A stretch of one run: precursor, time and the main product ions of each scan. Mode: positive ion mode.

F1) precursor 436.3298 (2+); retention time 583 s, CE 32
84.0808:39 112.1124:68 129.1391:22 409.8101:19 418.3193:48 418.8126:28 426.8205:18 427.3244:100 427.8253:49 436.3301:99

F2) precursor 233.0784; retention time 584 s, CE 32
84.9598:21 100.9913:10 155.0380:25 173.0487:82 189.0180:16 191.0590:18 201.0459:100 205.0122:22 219.0216:43 233.0750:28

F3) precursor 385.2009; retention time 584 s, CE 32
181.1017:21 195.1173:21 213.1278:23 279.1744:27 297.1809:33 301.1396:22 321.1838:35 339.1990:32 349.1783:36 367.1887:100

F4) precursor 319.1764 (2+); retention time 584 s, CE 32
86.0967:29 110.0711:100 202.8742:70 213.1000:53 218.8688:86 220.8833:98 267.6632:29 298.1938:28 304.9478:52 322.9546:73

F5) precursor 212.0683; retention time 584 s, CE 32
83.9291:13 100.9492:10 127.9561:73 145.9668:100 159.9819:69 163.9772:36 177.9921:54 181.9156:15 195.0770:29 198.9859:14

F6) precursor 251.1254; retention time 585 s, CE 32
84.9598:16 98.9847:21 161.0124:14 173.0119:16 174.9531:13 188.9695:61 206.9802:100 218.9802:49 233.1206:14 236.9920:81

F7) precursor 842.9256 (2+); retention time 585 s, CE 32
120.0809:87 129.1023:27 136.0755:18 201.1234:100 229.1188:46 261.1557:29 376.1864:18 424.2197:60 523.2856:30 1309.6693:18

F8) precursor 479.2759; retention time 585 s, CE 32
128.0701:16 218.0036:5 253.1200:6 461.2882:14 479.2796:100

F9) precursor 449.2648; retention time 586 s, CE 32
112.1112:4 113.9661:4 203.8826:4 209.0922:6 223.1064:9 234.1478:6 346.2372:4 431.2487:5 439.7839:3 449.2681:100

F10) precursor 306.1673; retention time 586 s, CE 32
91.8743:5 100.0758:51 202.8694:7 203.8739:9 219.8687:12 221.8844:14 306.1638:100

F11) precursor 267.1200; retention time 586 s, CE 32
127.0537:73 249.1045:100

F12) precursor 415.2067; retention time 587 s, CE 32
84.0813:1 89.0588:1 90.0564:1 353.1766:3 387.3216:1 397.1928:2 415.2066:100

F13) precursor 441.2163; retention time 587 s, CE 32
311.1339:4 329.1427:15 347.1527:28 355.1553:10 373.1683:13 391.1782:55 409.1899:100 409.3175:3 427.2004:11

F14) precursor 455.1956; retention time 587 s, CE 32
90.0383:6 329.1409:16 347.1536:23 355.1591:8 373.1677:9 391.1753:50 409.1890:100 427.1978:15

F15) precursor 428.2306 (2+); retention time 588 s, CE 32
107.0483:1 428.2304:100 833.4737:6 834.4769:2

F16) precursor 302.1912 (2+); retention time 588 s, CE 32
110.0720:13 256.1859:43 256.6880:13 270.0808:20 279.1889:100 279.6905:34 287.8601:10 288.0880:13 288.9283:10 302.1941:69

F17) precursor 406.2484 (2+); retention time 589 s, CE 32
73.0288:19 80.0548:12 87.0444:9 89.0598:100 102.0679:21 124.0818:14 133.0859:74 155.1006:11 164.1057:8 177.1122:27

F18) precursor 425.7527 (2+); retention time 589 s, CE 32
89.0598:100 133.0855:58 144.0781:24 166.0884:20 188.1038:21 407.1442:27 569.3062:28 613.3425:31 657.3629:39 701.3942:26

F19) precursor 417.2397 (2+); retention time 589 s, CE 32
89.0598:100 133.0858:57 144.0774:30 166.0905:25 177.1121:26 188.1025:22 569.3140:24 613.3340:29 657.3649:37 701.3891:22

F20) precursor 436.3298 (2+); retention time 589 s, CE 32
81.0700:17 84.0808:40 112.1125:90 129.1395:23 418.3158:21 418.8128:25 426.8189:65 427.3221:83 427.8221:42 436.3300:100

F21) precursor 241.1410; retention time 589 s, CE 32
55.9351:9 84.9598:9 105.0334:21 183.9124:100 201.9223:34 203.9380:9 209.1140:22 227.0243:24 227.9377:29 229.0000:25

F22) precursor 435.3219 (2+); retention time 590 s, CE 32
81.0699:11 84.0811:25 99.0799:9 112.1121:45 129.1387:11 417.3092:10 417.8032:12 426.3173:55 426.8188:38 435.3265:100

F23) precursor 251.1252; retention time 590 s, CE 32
84.9593:12 98.9849:11 161.0137:11 173.0121:16 174.9543:12 188.9697:45 206.9804:76 218.9808:43 236.9908:56 251.1261:100

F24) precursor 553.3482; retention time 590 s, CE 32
84.0809:6 446.3256:6 464.3345:5 499.7677:6 509.3497:6 553.3427:100

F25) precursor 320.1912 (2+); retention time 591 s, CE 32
110.0716:15 251.1863:6 265.1806:9 274.1858:63 274.6879:18 297.1888:100 297.6908:33 311.1334:5 320.1928:72 336.2556:5

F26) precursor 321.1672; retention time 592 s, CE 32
69.0806:4 79.0675:4 103.0556:4 110.0718:12 220.8799:4 275.1902:9 297.6901:79 298.1919:17 303.1602:7 321.1696:100

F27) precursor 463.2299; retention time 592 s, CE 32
84.0802:80 130.0858:40 147.1140:57 264.8080:45 299.1985:70 302.7970:64 317.2095:71 445.2148:100

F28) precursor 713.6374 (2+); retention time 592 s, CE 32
101.0716:23 110.0718:34 120.0810:100 129.1017:24 233.1651:71 245.0754:25 864.4478:38 864.7854:32 865.1313:44 903.4705:31

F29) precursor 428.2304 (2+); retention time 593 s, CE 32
66.0066:7 75.6749:7 112.1124:16 339.6396:7 428.2273:100

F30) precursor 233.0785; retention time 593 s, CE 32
84.9596:23 100.9911:9 155.0383:28 173.0489:74 175.0010:10 189.0175:13 191.0597:15 201.0461:100 205.0109:26 219.0226:51

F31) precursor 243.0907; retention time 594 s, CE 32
84.9598:7 183.9129:7 184.9134:15 196.9208:11 199.0655:6 202.9225:6 210.9380:6 211.0644:27 220.8840:11 229.0751:100

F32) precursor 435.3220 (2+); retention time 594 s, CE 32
81.0698:15 84.0812:28 112.1126:43 129.1384:12 408.8071:11 417.3097:23 417.8100:22 426.3170:72 426.8182:43 435.3266:100

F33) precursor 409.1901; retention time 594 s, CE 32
373.1710:19 391.1755:38 406.1009:6 409.1950:100

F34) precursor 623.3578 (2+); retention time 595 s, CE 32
86.0967:17 110.0715:9 201.1236:56 229.1188:6 444.2885:38 445.2929:8 509.3099:6 614.3611:8 623.3601:100 1017.5895:7

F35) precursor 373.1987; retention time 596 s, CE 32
373.1987:100 373.4186:1

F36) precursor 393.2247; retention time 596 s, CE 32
375.2137:3 393.2249:100

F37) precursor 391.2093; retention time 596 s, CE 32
71.0861:8 149.0235:100 167.0350:16 185.0971:10 303.1717:10 347.1562:15 355.1556:10 359.1796:9 373.1791:49 377.1915:80

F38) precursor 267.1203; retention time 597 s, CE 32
67.0544:29 95.0856:35 137.0596:32 217.1234:64 235.1319:100

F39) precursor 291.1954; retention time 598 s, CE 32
81.0696:15 119.0859:17 131.0858:16 145.1017:20 157.1010:12 175.1125:26 218.8680:30 245.1894:16 255.1748:16 273.1850:100

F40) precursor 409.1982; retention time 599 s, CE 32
223.0628:9 267.0910:16 285.1055:7 303.1721:9 321.1795:7 329.1403:9 347.1516:13 355.1592:13 373.1686:40 391.1793:100

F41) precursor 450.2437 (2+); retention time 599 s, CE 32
112.5525:1 291.8044:1 387.2363:1 406.2805:1 419.8540:1 432.2623:1 433.2423:1 450.2469:100 877.4902:5 878.4979:2

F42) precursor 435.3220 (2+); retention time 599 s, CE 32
84.0809:29 112.1122:54 129.1390:14 399.7971:13 408.3067:12 408.7997:17 417.3108:29 417.8077:28 426.3168:100 426.8178:46

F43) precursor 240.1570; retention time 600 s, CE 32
72.9375:8 105.0342:26 181.9158:32 199.9296:10 222.1468:83 225.9423:6 226.0498:20 228.0245:8 229.0023:7 240.1584:100

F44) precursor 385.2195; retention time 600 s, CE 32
81.0704:2 167.0818:3 343.9851:3 385.2207:100

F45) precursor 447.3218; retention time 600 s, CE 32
72.0815:2 89.0605:3 114.0915:4 133.0879:2 162.1308:3 207.1508:7 221.1660:14 334.2397:4 429.3140:2 447.3267:100

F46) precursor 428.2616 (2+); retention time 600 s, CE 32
80.0544:35 84.0806:41 89.0602:100 102.0678:39 112.1125:79 133.0860:77 177.1141:44 366.1410:34 410.1608:68 418.8105:54

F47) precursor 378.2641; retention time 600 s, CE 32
107.0739:8 138.0919:8 150.0922:9 151.0995:18 152.1081:8 251.1862:3 273.1962:3 278.1750:27 378.2671:100

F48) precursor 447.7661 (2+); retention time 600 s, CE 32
70.0648:17 89.0597:23 114.0916:15 133.0861:29 166.0902:21 207.1508:65 221.1666:100 334.2407:29 347.0417:14 429.3118:19

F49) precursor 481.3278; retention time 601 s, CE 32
81.0695:13 84.0812:80 130.0862:100 147.1130:100 173.0964:11 185.0943:11 299.2014:35 317.2122:97 335.2225:42 463.3178:35

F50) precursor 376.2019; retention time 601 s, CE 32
94.0437:1 123.8673:1 333.1976:1 344.1780:2 346.1544:4 347.8704:1 359.1952:1 360.1711:1 361.1800:4 376.2015:100

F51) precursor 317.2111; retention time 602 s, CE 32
81.0699:16 84.9596:13 131.0869:14 201.0444:15 201.1265:11 242.9323:24 259.1711:12 281.1885:14 299.1991:57 317.2081:100

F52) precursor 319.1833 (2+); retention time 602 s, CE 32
145.1013:26 202.8727:17 218.8687:16 220.8831:23 261.1855:29 273.1758:37 283.2056:27 296.1808:100 296.6835:33 301.2164:97

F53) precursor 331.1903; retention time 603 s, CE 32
81.0698:51 98.9850:61 159.1167:81 201.1284:55 295.1731:71 313.1767:100

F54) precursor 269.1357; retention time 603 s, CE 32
84.9602:21 90.0784:10 95.0851:14 123.0425:13 139.0727:14 173.0494:14 222.9002:21 240.9096:17 269.1380:100

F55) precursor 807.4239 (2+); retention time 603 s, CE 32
120.0810:17 129.1022:100 147.0769:25 381.1735:21 547.2731:18 548.2753:16 796.8822:43 797.1968:39 802.6627:27 807.4253:37

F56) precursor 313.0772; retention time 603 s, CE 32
91.0544:31 95.0856:4 149.0233:17 265.0213:6 266.9989:6 281.0498:25 283.0312:15 296.9564:4 297.0444:7 299.0614:100

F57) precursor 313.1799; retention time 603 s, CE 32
80.9479:5 91.0546:30 149.0247:17 265.0201:6 281.0490:19 283.0314:13 295.1706:5 296.9529:4 299.0610:100 300.0643:7

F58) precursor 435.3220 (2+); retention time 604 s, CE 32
84.0810:38 112.1124:77 129.1392:19 399.7910:11 408.8015:25 417.3115:34 417.8063:32 426.3161:100 426.8151:46 435.3275:94

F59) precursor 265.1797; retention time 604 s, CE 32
109.1014:15 131.0858:22 135.0805:12 145.1016:13 149.0966:12 187.1479:47 219.1739:16 229.1592:18 247.1692:100 265.1823:63

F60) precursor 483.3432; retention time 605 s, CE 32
84.0807:56 109.0633:11 130.0873:50 147.1136:66 301.2161:43 319.2260:34 337.2363:14 402.2901:13 465.3299:44 483.3477:100

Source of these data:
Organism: Homo sapiens
Mass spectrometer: Thermo Q Exactive HF-X Orbitrap
Study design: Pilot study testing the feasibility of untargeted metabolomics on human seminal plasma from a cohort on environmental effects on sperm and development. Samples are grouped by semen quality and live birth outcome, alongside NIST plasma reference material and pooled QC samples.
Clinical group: low semen quality
Material: seminal plasma
Birth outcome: Not-live birth
Sample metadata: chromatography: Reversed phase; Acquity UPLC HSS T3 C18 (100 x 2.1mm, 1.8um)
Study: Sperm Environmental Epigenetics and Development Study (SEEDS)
